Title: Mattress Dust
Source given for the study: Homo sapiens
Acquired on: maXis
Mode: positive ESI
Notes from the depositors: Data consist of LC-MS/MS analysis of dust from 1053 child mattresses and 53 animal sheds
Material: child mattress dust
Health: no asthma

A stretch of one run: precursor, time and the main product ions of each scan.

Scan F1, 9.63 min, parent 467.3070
strong (>30%): 467.3075
medium (5-30%): 133.0861 177.1107 377.2096

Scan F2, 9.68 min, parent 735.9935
strong (>30%): 133.0865 144.0764 166.0910 177.1125 188.1048 210.1189 333.1871 377.2127
medium (5-30%): 102.0679 117.0911

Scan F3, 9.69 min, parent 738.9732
strong (>30%): 738.9760
medium (5-30%): 144.0777 166.0922 177.1125 377.2139 735.5172 736.5211

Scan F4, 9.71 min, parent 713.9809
strong (>30%): 133.0881 144.0778 166.0906 177.1131 221.1371 333.1870 377.2136
medium (5-30%): 188.1023 265.1695 713.9903

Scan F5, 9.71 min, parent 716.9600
strong (>30%): 716.9592
medium (5-30%): 133.0872 144.0776 166.0908 177.1161 188.1006
weak (<5%): 210.1156 232.1331 254.1408 333.1892

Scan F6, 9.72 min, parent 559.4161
strong (>30%): 559.4145
weak (<5%): 556.3893

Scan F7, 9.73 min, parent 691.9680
strong (>30%): 133.0871 144.0773 166.0911 177.1130 188.1033 221.1388 377.2126
medium (5-30%): 289.1700 333.1866 421.2399

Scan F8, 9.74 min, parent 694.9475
strong (>30%): 694.9468
medium (5-30%): 133.0850 144.0765 177.1151 691.4964 692.4969
weak (<5%): 134.0919 166.0903 188.1034 377.2154

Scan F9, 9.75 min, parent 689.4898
strong (>30%): 133.0874 144.0782 166.0897 177.1113 221.1352 421.2387
medium (5-30%): 102.0665 188.1071 333.1812 377.2119

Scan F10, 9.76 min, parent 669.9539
strong (>30%): 133.0863 144.0763 166.0896 177.1117 210.1174 221.1369 377.2174
medium (5-30%): 178.1146 188.1067 421.2382

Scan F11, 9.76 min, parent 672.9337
strong (>30%): 672.9339
medium (5-30%): 133.0876 144.0756 166.0907 177.1130 188.1050
weak (<5%): 333.1875 377.2157 419.2248 421.2399

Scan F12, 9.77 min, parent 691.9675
strong (>30%): 133.0872 144.0761 166.0917 177.1111 188.1041 210.1190 221.1389 333.1900 377.2145

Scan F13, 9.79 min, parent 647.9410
strong (>30%): 133.0873 144.0771 177.1138 221.1390 333.1858 377.2140
medium (5-30%): 166.0919 178.1140 289.1583 419.2252

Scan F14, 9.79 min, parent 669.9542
strong (>30%): 133.0878 144.0768 166.0874 177.1142 188.1006 210.1138 221.1349 313.3131 333.1933 377.2111

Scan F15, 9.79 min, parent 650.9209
strong (>30%): 650.9200
medium (5-30%): 133.0864 144.0777 166.0897 647.4652 648.4690
weak (<5%): 177.1130 221.1373 377.2141 419.2256

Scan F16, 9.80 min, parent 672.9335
strong (>30%): 672.9310
medium (5-30%): 133.0867 144.0767 166.0936 177.1108 178.1121 221.1338 283.2628 300.2228

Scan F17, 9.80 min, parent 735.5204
strong (>30%): 735.5189
medium (5-30%): 650.4026

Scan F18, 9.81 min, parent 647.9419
strong (>30%): 133.0859 144.0785 166.0903 177.1106 188.1020 333.1898 377.2147 421.2419
medium (5-30%): 221.1364 611.3421

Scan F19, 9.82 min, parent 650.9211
strong (>30%): 647.4680 648.4698 650.9196
medium (5-30%): 144.0780 166.0894 177.1127 333.1899 377.2127
weak (<5%): 421.2429 427.2915

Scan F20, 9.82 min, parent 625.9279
strong (>30%): 133.0871 144.0767 177.1120
medium (5-30%): 166.0886 188.1019 210.1164 221.1359 289.1621 333.1881 377.2124

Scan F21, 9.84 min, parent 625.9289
strong (>30%): 133.0864 144.0777 177.1129 210.1147 283.2620 333.1900 377.2110
medium (5-30%): 166.0913 188.1023 221.1410

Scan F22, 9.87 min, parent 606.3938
strong (>30%): 603.4420 604.4460 606.3931
medium (5-30%): 177.1122
weak (<5%): 133.0865

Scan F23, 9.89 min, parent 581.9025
strong (>30%): 133.0868 144.0767 166.0899 177.1126 188.1032 199.1344 283.2621 311.2930 333.1879 377.2137

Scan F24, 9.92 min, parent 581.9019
strong (>30%): 133.0864 144.0768 166.0906 177.1124 199.1299 210.1135 283.2619 311.2906 378.2224 525.2772

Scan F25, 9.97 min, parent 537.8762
strong (>30%): 133.0869 144.0769 166.0899 177.1134 188.1027 221.1398 333.1864 377.2119 525.2853
medium (5-30%): 283.2596

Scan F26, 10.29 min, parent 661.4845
strong (>30%): 661.4842

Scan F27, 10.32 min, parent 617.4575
strong (>30%): 617.4570
weak (<5%): 617.3694

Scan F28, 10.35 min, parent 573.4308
strong (>30%): 573.4310
weak (<5%): 572.4064

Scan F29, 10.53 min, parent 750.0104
strong (>30%): 133.0872 134.0877 144.0766 166.0910 177.1143 188.0993 210.1136 232.1292 377.2167
medium (5-30%): 289.1674

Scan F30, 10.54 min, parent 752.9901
strong (>30%): 752.9862
medium (5-30%): 133.0871 144.0756 166.0896 178.1143 188.1058 333.1840 377.2132 513.3771 750.4878

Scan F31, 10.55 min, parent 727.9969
strong (>30%): 133.0862 177.1108 377.2163
medium (5-30%): 144.0757 166.0884 188.1018 221.1402 232.1312 289.1604 421.2439

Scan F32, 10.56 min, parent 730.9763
strong (>30%): 730.9744
medium (5-30%): 133.0872 144.0768 166.0914 177.1127 188.1032
weak (<5%): 210.1154 333.1867 377.2168 481.2496

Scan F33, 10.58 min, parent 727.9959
strong (>30%): 133.0867 144.0784 166.0888 177.1121 221.1399
medium (5-30%): 131.0690 265.1623 333.1843 375.1983 377.2111

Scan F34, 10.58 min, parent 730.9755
strong (>30%): 730.9785
medium (5-30%): 122.0642 133.0865 144.0775 166.0867 177.1124 188.1031 377.2091
weak (<5%): 254.1432 265.1688

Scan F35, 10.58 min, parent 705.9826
strong (>30%): 133.0865 144.0776 166.0883 177.1118 178.1162 188.1041
medium (5-30%): 158.0966 377.2105 413.2815 419.2230

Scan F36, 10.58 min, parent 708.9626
strong (>30%): 708.9606
medium (5-30%): 144.0772 166.0902 177.1119 188.1018 333.1894
weak (<5%): 133.0870 221.1387 232.1223 377.2175

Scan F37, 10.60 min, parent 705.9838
strong (>30%): 133.0868 144.0776 166.0904 177.1130
medium (5-30%): 188.1032 221.1396 333.1904 377.2124 378.2133 421.2484

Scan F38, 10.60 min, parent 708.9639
strong (>30%): 708.9625
medium (5-30%): 133.0875 144.0774 177.1121 333.1879
weak (<5%): 166.0908 188.1034 377.2101 421.2386 485.3434

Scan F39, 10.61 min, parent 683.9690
strong (>30%): 133.0869 144.0766 166.0921 177.1130 188.1037 210.1168 333.1890 377.2127 421.2370
medium (5-30%): 471.3238

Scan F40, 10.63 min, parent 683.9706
strong (>30%): 133.0870 144.0775 166.0922 177.1127 188.1035 221.1390 333.1844 377.2133
medium (5-30%): 117.0908 457.3141

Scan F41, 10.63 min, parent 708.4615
strong (>30%): 708.4590
medium (5-30%): 133.0857 144.0759 166.0901 177.1153 188.1025 210.1172
weak (<5%): 117.0916 232.1273 664.4422

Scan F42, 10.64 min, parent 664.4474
strong (>30%): 133.0860 144.0775 166.0919 177.1133 188.1044 333.1888 419.2255
medium (5-30%): 210.1198 422.2427 657.3503

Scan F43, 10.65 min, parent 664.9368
strong (>30%): 664.9379
medium (5-30%): 133.0874 144.0760 177.1127
weak (<5%): 166.0897 188.1049 221.1378 333.1862 377.2119 399.2654

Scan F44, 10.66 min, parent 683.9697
strong (>30%): 133.0865 144.0755 166.0899 177.1120 188.1021 210.1168 221.1365 377.2148
medium (5-30%): 333.1912 421.2448

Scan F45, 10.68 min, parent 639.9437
strong (>30%): 133.0864 144.0779 166.0918 177.1149 221.1384 377.2147
medium (5-30%): 102.0710 117.0926 188.1035 613.3340

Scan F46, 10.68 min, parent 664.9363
strong (>30%): 664.9351
medium (5-30%): 144.0782 177.1126
weak (<5%): 133.0852 188.0997 221.1367 333.1913 377.2164 421.2353 662.2774

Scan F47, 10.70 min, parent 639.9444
strong (>30%): 133.0872 144.0762 166.0911 177.1122 188.1020 377.2121
medium (5-30%): 210.1161 221.1382 333.1873 421.2393

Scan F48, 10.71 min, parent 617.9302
strong (>30%): 133.0858 144.0777 166.0901 177.1120 188.1021 615.4432
medium (5-30%): 134.0885 333.1929 377.2132 419.2208

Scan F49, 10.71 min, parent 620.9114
strong (>30%): 620.9107
medium (5-30%): 133.0864 144.0772 166.0882 177.1129
weak (<5%): 221.1381 232.1314 333.1857 377.2113 429.2694

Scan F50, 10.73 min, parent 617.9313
strong (>30%): 133.0863 144.0774 166.0905 177.1128 188.1030 615.4425
medium (5-30%): 221.1363 333.1855 377.2148 613.3300

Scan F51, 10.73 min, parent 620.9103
strong (>30%): 620.9102
medium (5-30%): 133.0869 144.0771 177.1126
weak (<5%): 166.0899 188.1034 221.1376 333.1846 377.2109 421.2440

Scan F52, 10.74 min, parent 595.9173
strong (>30%): 133.0865 144.0763 166.0899 177.1124 221.1396 377.2109
medium (5-30%): 188.1054 289.1685 333.1898 569.3151

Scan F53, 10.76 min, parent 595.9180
strong (>30%): 133.0872 144.0773 177.1121
medium (5-30%): 166.0892 188.1036 333.1883 377.2140 421.2388 457.3132 569.3115

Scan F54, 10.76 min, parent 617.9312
strong (>30%): 133.0860 144.0776 166.0905 177.1116 178.1167 333.1846 377.2146 421.2405
medium (5-30%): 210.1193 615.4418

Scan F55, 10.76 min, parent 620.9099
strong (>30%): 620.9095
medium (5-30%): 133.0866 144.0772 177.1127 215.1280 333.1865

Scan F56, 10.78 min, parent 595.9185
strong (>30%): 133.0881 144.0766 146.0925 166.0889 177.1134 188.1031 199.0951 290.1674 377.2091 421.2321

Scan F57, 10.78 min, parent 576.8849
strong (>30%): 576.8832
medium (5-30%): 133.0875 144.0759 177.1127
weak (<5%): 166.0908 188.1051 210.1191 221.1428 377.2165 569.3088

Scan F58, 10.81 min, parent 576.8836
strong (>30%): 576.8839
medium (5-30%): 133.0861 144.0772 177.1114 377.2187
weak (<5%): 131.0738 166.0925 188.1033 421.2441 569.3234

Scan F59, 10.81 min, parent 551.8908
strong (>30%): 102.0693 133.0879 144.0786 166.0910 177.1142 333.1858 421.2392
medium (5-30%): 221.1388 331.1731 419.2204

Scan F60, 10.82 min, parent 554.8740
strong (>30%): 554.8691
medium (5-30%): 133.0862 144.0770 166.0897 177.1146 188.1078 221.1370 333.1845 377.2098 525.2882

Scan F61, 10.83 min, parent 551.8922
strong (>30%): 133.0866 144.0767 166.0907 177.1133 333.1859 377.2118
medium (5-30%): 221.1379 421.2445 481.2596 525.2952

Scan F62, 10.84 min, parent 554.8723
strong (>30%): 554.8715
medium (5-30%): 133.0861 144.0765 166.0926 177.1123 421.2354 471.3201
weak (<5%): 188.1059 221.1371 375.1942

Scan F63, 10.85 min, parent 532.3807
strong (>30%): 133.0873 144.0782 166.0930 177.1117 188.1043 261.1240 377.2208 421.2351 481.2721 525.2866

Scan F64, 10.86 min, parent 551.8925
strong (>30%): 133.0879 144.0771 166.0881 177.1142 188.1040 221.1433 333.1850 377.2117 525.2773
medium (5-30%): 265.1647

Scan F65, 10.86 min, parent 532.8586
strong (>30%): 532.8567
medium (5-30%): 144.0759 166.0894 177.1118 178.1167 377.2109 378.2254 421.2326 526.2905
weak (<5%): 525.2836

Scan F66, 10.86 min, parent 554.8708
strong (>30%): 554.8694
medium (5-30%): 177.1129

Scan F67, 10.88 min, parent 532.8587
strong (>30%): 532.8574
medium (5-30%): 133.0850 166.0894 177.1152 525.2884

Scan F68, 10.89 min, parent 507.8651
strong (>30%): 133.0865 144.0804 166.0896 177.1104 188.1072 222.1418 377.2092 378.2296 437.2328 481.2489

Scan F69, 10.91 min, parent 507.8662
strong (>30%): 133.0857 144.0766 177.1134 221.1393 289.1579 333.1856 377.2131 481.2556
medium (5-30%): 422.2403 471.3253

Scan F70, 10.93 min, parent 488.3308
strong (>30%): 488.3297
medium (5-30%): 133.0841 177.1122 481.2750

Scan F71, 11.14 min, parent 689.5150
strong (>30%): 689.5144
weak (<5%): 185.1538

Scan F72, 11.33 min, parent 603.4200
strong (>30%): 603.4206
medium (5-30%): 601.4592
